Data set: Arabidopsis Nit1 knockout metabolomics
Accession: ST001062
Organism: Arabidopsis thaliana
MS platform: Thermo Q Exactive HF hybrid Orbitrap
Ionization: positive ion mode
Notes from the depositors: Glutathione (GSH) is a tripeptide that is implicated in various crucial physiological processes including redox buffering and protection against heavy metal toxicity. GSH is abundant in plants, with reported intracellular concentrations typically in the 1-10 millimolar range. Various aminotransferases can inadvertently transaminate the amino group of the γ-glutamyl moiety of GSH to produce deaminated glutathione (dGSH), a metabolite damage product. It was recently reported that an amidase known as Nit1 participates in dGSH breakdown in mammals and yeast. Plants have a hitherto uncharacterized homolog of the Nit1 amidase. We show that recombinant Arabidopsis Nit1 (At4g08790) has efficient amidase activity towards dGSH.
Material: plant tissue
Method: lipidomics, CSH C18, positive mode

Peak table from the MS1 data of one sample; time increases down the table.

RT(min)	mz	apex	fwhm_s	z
11.34	214.0804	1.8e6	26	-
11.34	214.0743	8.1e5	21	-
11.35	187.0578	8.2e5	84	-
11.36	859.8108	1.7e6	4	-
11.36	414.2702	6.9e5	17	-
11.36	864.7655	5.9e5	3	1
11.37	863.7631	6.3e5	3	-
11.38	858.8076	2.7e6	4	-
11.38	903.7942	2.5e6	4	1
11.38	925.8531	6.0e5	4	1
11.41	403.7706	5.2e5	5	2
11.42	915.7945	1.6e6	4	1
11.42	806.5340	7.0e5	6	1
11.44	392.7784	4.0e6	4	2
11.45	784.5497	4.6e6	5	1
11.45	846.8076	2.3e6	3	1
11.45	545.5089	2.3e6	3	1
11.45	851.7630	9.0e5	3	1
11.45	950.8743	1.0e6	3	1
11.47	214.1091	5.3e5	6	-
11.48	886.8382	4.6e6	2	1
11.48	958.8810	3.5e6	6	-
11.48	698.6609	3.0e6	2	1
11.48	425.8019	2.3e6	5	2
11.48	997.8148	1.5e6	3	1
11.48	1003.8975	1.4e6	2	1
11.48	244.2168	1.4e6	2	2
11.48	191.0705	1.3e6	6	-
11.48	244.4675	1.1e6	2	-
11.48	380.2799	9.7e5	73	-
11.48	850.5966	9.3e5	2	1
11.48	244.2249	8.4e5	2	-
11.48	477.4462	7.8e5	2	1
11.48	341.3209	6.9e5	2	-
11.48	409.3834	6.1e5	2	-
11.48	244.4756	5.8e5	2	-
11.48	1046.9657	5.3e5	3	1
11.54	932.8655	2.4e6	4	1
11.54	989.8520	6.9e5	2	1
11.54	880.8336	5.2e5	3	1
